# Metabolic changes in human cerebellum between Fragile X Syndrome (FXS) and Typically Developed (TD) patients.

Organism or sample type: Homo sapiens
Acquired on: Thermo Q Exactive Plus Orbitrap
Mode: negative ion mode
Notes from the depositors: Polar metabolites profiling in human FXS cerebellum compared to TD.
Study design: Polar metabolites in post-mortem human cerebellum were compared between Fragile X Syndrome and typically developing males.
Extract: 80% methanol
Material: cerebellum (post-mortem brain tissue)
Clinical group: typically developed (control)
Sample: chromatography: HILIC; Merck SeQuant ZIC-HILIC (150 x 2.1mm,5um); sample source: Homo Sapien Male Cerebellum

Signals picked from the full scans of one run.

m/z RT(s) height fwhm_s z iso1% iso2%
116.923 695 3.6e4 13 - - -
100.984 696 1.6e5 9 - - -
116.923 696 3.1e4 9 - - -
174.917 696 2.5e4 15 - - -
114.055 696 2.0e4 28 - - -
197.154 698 2.0e4 12 - - -
137.023 698 2.0e4 9 - - -
200.173 699 2.6e4 16 - - -
213.149 700 3.4e4 196 - - -
141.055 702 2.2e4 10 - - -
201.113 702 2.0e4 17 - - -
129.055 703 1.5e5 7 - - -
123.044 703 1.2e5 49 - - -
116.932 703 3.2e4 10 - - -
114.018 703 3.2e4 69 - - -
91.029 703 3.0e4 7 - - -
120.971 703 2.6e4 23 - - -
192.854 703 2.4e4 16 - - -
127.039 703 2.1e4 32 - - -
107.024 703 2.0e4 6 - - -
116.034 703 2.0e4 13 - - -
159.113 705 2.4e4 16 - - -
216.869 706 5.1e4 301 - - -
215.906 706 2.1e4 7 - - -
115.050 706 2.1e4 54 - - -
121.051 708 2.5e4 9 - - -
125.035 708 2.2e4 9 - - -
838.436 709 4.1e4 4 - - -
97.028 709 3.7e4 35 - - -
136.918 711 4.8e4 62 - - -
182.864 711 2.3e4 55 - - -
191.019 711 2.1e4 48 - - -
156.066 711 2.1e4 22 - - -
96.976 711 2.0e4 44 - - -
107.035 714 1.6e5 17 - - -
92.020 714 2.2e4 20 - - -
116.924 715 3.1e4 9 - - -
74.989 715 2.0e4 36 - - -
146.965 716 1.7e5 48 - - -
214.908 716 3.2e4 51 - - -
183.102 716 2.6e4 47 - - -
226.844 716 2.3e4 13 - - -
244.167 716 2.1e4 15 - - -
84.008 718 1.5e5 4 - - -
168.102 718 3.3e4 67 - - -
144.066 718 2.2e4 32 - - -
143.915 719 1.3e5 17 - - -
116.923 719 3.2e4 10 - - -
115.039 721 1.6e5 15 - - -
100.984 722 1.8e5 30 - - -
136.050 722 5.1e4 25 - - -
82.028 722 4.0e4 29 - - -
182.854 722 3.2e4 205 - - -
166.858 722 3.0e4 76 - - -
114.055 722 2.3e4 35 - - -
174.917 722 2.2e4 10 - - -
132.056 724 1.5e5 6 - - -
306.860 724 2.2e4 33 - - -
91.029 725 7.8e4 7 - - -
150.066 725 4.4e4 25 - - -
116.923 725 3.2e4 6 - - -
138.066 725 2.5e4 7 - - -
200.173 727 2.3e4 33 - - -
337.797 727 2.2e4 29 - - -
145.051 728 1.8e5 9 - - -
131.035 728 9.1e4 6 - - -
134.035 728 7.2e4 9 - - -
228.089 728 3.0e4 4 - - -
72.008 728 2.5e4 62 - - -
85.998 728 2.2e4 19 - - -
171.897 728 2.0e4 6 - - -
190.858 729 5.6e4 93 - - -
90.026 729 3.3e4 10 - - -
280.881 731 2.0e4 68 - - -
92.928 732 1.8e5 60 - - -
112.050 732 2.3e4 7 - - -
126.055 732 2.3e4 76 - - -
201.113 732 2.2e4 25 - - -
74.992 735 4.1e4 164 - - -
178.933 735 3.5e4 32 - - -
182.931 735 2.8e4 57 - - -
130.925 735 2.7e4 80 - - -
99.044 737 2.4e4 20 - - -
90.922 738 8.8e4 114 - - -
125.035 738 3.3e4 16 - - -
149.046 738 3.0e4 16 - - -
220.178 738 2.9e4 10 - - -
140.965 738 2.7e4 15 - - -
152.046 738 2.3e4 12 - - -
116.923 740 3.9e4 12 - - -
107.049 740 2.5e4 103 - - -
110.999 740 2.2e4 70 - - -
122.035 741 8.3e4 17 - - -
175.062 741 4.3e4 15 - - -
162.066 741 3.6e4 19 - - -
194.876 741 2.9e4 135 - - -
182.864 741 2.4e4 29 - - -
131.035 743 7.3e4 9 - - -
198.078 743 3.8e4 13 - - -
169.086 743 3.5e4 184 - - -
